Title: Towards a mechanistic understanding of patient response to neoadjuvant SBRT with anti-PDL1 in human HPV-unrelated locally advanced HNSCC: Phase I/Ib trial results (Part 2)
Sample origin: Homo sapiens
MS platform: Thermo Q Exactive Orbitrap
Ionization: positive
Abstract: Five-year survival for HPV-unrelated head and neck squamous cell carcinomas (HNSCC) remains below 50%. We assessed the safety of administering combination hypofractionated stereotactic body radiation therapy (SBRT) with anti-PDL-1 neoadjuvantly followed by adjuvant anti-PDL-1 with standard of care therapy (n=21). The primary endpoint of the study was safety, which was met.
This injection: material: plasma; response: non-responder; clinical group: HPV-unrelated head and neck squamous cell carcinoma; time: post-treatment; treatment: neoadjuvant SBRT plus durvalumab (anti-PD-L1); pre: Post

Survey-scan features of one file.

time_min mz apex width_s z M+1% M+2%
2.64 820.619 2.6e3 16 - - -
2.64 395.388 1.6e3 2 - - -
2.65 834.599 2.8e4 31 1 55 -
2.65 468.389 2.8e4 2 1 28 -
2.65 805.554 2.5e4 39 - - -
2.65 794.605 1.3e4 19 1 58 -
2.65 473.344 1.2e4 2 - - -
2.65 156.991 7.5e3 33 - - -
2.65 838.629 4.5e3 3 - - -
2.65 773.588 4.1e3 4 - - -
2.65 352.321 4.0e3 4 - - -
2.65 809.083 4.0e3 14 1 69 -
2.65 785.084 3.2e3 13 - - -
2.65 364.357 2.2e3 6 - - -
2.66 324.326 3.8e5 3 1 23 3
2.66 424.362 2.3e4 2 1 16 -
2.66 429.318 1.8e4 2 - - -
2.66 732.608 1.4e4 32 - - -
2.66 363.310 7.8e3 3 - - -
2.66 744.553 6.9e3 16 - - -
2.66 838.509 6.4e3 11 1 71 -
2.66 796.618 6.4e3 33 - - -
2.66 794.061 5.1e3 7 - - -
2.66 227.010 4.3e3 6 - - -
2.66 793.052 4.3e3 6 - - -
2.66 742.571 3.8e3 20 - - -
2.66 770.061 3.7e3 6 - - -
2.66 864.521 2.8e3 10 - - -
2.66 754.592 2.5e3 16 - - -
2.66 821.588 2.1e3 3 - - -
2.66 240.232 1.7e3 5 - - -
2.67 380.337 2.1e4 3 1 24 -
2.67 385.292 1.8e4 2 1 19 -
2.67 796.076 5.9e3 16 - - -
2.67 822.635 3.1e3 16 - - -
2.67 591.318 3.0e3 3 - - -
2.67 107.070 2.8e3 11 - - -
2.67 216.922 1.9e3 6 - - -
2.67 741.529 1.4e3 6 - - -
2.68 84.081 1.7e5 28 1 5 -
2.68 81.045 1.4e5 2 - - -
2.68 113.071 8.4e4 2 1 6 -
2.68 341.266 5.8e4 2 1 24 -
2.68 336.310 4.0e4 2 - - -
2.68 95.060 4.0e4 2 - - -
2.68 179.093 3.4e4 3 - - -
2.68 98.071 3.1e4 4 - - -
2.68 121.974 3.0e4 13 - - -
2.68 319.284 2.4e4 2 - - -
2.68 110.071 1.3e4 2 - - -
2.68 76.039 8.7e3 3 - - -
2.68 120.055 8.6e3 2 - - -
2.68 100.039 8.2e3 2 - - -
2.68 82.065 6.2e3 4 - - -
2.68 135.067 5.5e3 4 - - -
2.68 141.102 4.9e3 4 - - -
2.68 109.076 4.4e3 3 - - -
2.68 862.509 4.1e3 10 - - -
2.68 138.102 3.0e3 5 - - -
2.68 85.076 2.9e3 3 - - -
2.68 254.248 2.4e3 14 - - -
2.68 102.055 2.3e3 11 - - -
2.68 132.102 2.3e3 13 - - -
2.68 188.978 2.2e3 8 - - -
2.68 820.075 2.0e3 7 - - -
2.68 806.060 1.9e3 8 - - -
2.68 185.989 1.6e3 3 - - -
2.69 297.240 7.6e3 2 - - -
2.69 122.924 7.4e3 5 - - -
2.69 275.258 4.8e3 2 - - -
2.69 148.935 3.4e3 7 - - -
2.69 108.081 2.6e3 7 - - -
2.69 798.597 2.5e3 7 - - -
2.69 86.060 1.4e3 4 - - -
2.69 778.572 1.2e3 4 - - -
2.70 112.018 2.6e4 28 - - -
2.70 207.017 9.5e3 72 - - -
2.70 807.067 4.3e3 7 - - -
2.70 359.240 3.6e3 12 - - -
2.70 815.692 3.0e3 15 - - -
2.70 768.076 2.3e3 6 - - -
2.70 568.339 2.1e4 4 1 36 -
2.70 544.339 1.9e4 4 1 36 -
2.70 141.983 1.8e4 74 - - -
2.70 346.009 4.2e3 18 - - -
2.70 176.952 4.1e3 15 - - -
2.70 268.263 4.0e3 4 - - -
2.70 340.393 3.0e3 8 - - -
2.70 677.550 2.8e3 18 - - -
2.70 91.006 2.6e3 15 - - -
2.70 163.001 2.0e3 10 - - -
2.70 226.216 1.8e3 13 - - -
2.70 215.125 1.4e3 5 - - -
2.71 181.014 2.3e4 45 - - -
2.71 566.321 4.7e3 3 - - -
2.71 300.289 4.5e3 2 - - -
2.71 120.025 3.7e3 16 - - -
2.71 772.076 1.9e3 9 - - -
2.72 183.010 9.0e3 41 - - -
2.72 494.323 4.9e3 5 - - -
2.72 770.603 4.8e3 27 - - -
2.72 783.068 4.6e3 28 - - -
2.72 590.321 3.8e3 4 - - -
2.72 797.623 3.7e3 23 - - -
2.72 745.557 2.8e3 9 - - -
2.72 139.050 2.3e3 7 - - -
2.72 154.990 2.2e3 4 - - -
2.72 842.523 1.5e3 7 - - -
2.72 116.070 1.4e3 3 - - -
2.73 111.020 6.7e4 42 - - -
2.73 184.985 2.5e4 44 1 7 -
2.73 796.581 8.2e3 26 - - -
2.73 790.622 5.2e3 7 - - -
2.73 133.032 1.8e3 5 - - -
2.73 93.057 1.7e3 8 - - -
2.74 787.666 6.5e3 22 1 54 -
2.74 753.588 5.3e3 10 - - -
2.74 733.612 4.7e3 18 - - -
2.74 774.599 3.9e3 12 1 49 -
2.74 203.933 3.0e3 10 - - -
2.74 781.052 2.1e3 5 - - -
2.75 675.543 2.3e4 19 - - -
2.75 785.648 7.7e3 18 - - -
2.75 744.589 6.2e3 17 - - -
2.75 570.457 5.8e3 4 - - -
2.75 720.589 2.2e3 9 - - -
2.75 195.993 2.1e3 12 - - -
2.75 151.131 2.0e3 4 - - -
2.75 774.655 1.7e3 3 - - -
2.75 98.919 1.3e3 3 - - -
2.75 175.954 3.5e3 12 - - -
2.75 614.483 2.9e3 6 - - -
2.75 771.607 2.4e3 10 - - -
2.75 121.023 2.3e3 8 - - -
2.75 185.007 1.9e3 7 - - -
2.75 162.907 1.8e3 5 - - -
2.75 147.076 1.7e3 4 - - -
2.75 103.075 1.7e3 10 - - -
2.75 216.986 1.7e3 5 - - -
2.75 112.517 1.4e3 12 - - -
2.76 84.057 1.4e4 3 - - -
2.76 216.981 6.8e3 16 - - -
2.76 208.015 5.3e3 20 - - -
2.76 797.083 4.4e3 27 - - -
2.76 476.274 2.3e3 7 - - -
2.76 183.020 2.2e3 5 - - -
2.76 98.961 2.1e3 20 - - -
2.76 754.564 1.7e3 2 - - -
2.77 139.988 4.9e4 75 - - -
2.77 454.292 1.3e4 5 1 27 -
2.77 174.957 9.1e3 29 - - -
2.77 811.663 8.8e3 13 1 46 -
2.77 752.557 6.2e3 15 - - -
2.77 856.581 5.7e3 14 - - -
2.77 771.572 5.3e3 26 - - -
2.77 814.624 4.8e3 26 - - -
2.77 745.592 3.1e3 16 - - -
2.77 718.573 3.0e3 12 - - -
2.77 91.504 2.7e3 7 - - -
2.77 774.540 2.1e3 11 - - -
2.77 227.154 1.6e3 3 - - -
2.77 171.978 1.3e3 6 - - -
2.78 468.308 1.1e4 7 1 30 -
2.78 394.353 8.6e3 4 - - -
2.78 757.621 7.6e3 19 - - -
2.78 526.431 7.1e3 4 1 39 -
2.78 482.360 5.9e3 12 - - -
2.78 399.308 4.6e3 4 - - -
2.78 112.520 4.3e3 11 - - -
2.78 209.013 4.1e3 38 - - -
2.78 746.604 4.1e3 22 - - -
2.78 487.360 2.7e3 3 - - -
2.78 531.386 2.4e3 3 - - -
2.78 343.286 2.3e3 5 - - -
2.78 221.994 2.0e3 12 - - -
2.78 285.334 2.0e3 11 - - -
2.78 184.112 1.9e3 6 - - -
2.78 156.042 1.9e3 5 - - -
2.78 751.573 1.8e3 6 - - -
2.78 504.342 1.2e3 3 - - -
2.79 104.107 2.1e4 6 - - -
2.79 482.405 1.1e4 4 - - -
2.79 139.915 8.5e3 4 - - -
2.79 79.990 7.3e3 9 - - -
2.79 132.035 7.1e3 13 - - -
2.79 350.326 6.8e3 4 - - -
2.79 443.334 5.8e3 4 - - -
2.79 224.988 3.4e3 12 - - -
2.79 130.050 2.4e3 10 - - -
2.79 248.170 2.1e3 7 - - -
2.79 279.159 1.7e3 5 - - -
2.79 272.258 1.6e3 5 - - -
2.79 312.326 1.4e3 5 - - -
2.80 780.551 9.8e4 29 1 49 -
2.80 337.167 1.7e4 3 1 21 39
2.80 281.247 1.0e4 2 - - -
2.80 438.379 9.9e3 4 1 37 -
2.80 163.133 9.0e3 25 - - -
2.80 796.525 7.9e3 4 1 59 -
2.80 798.540 7.7e3 3 1 43 -
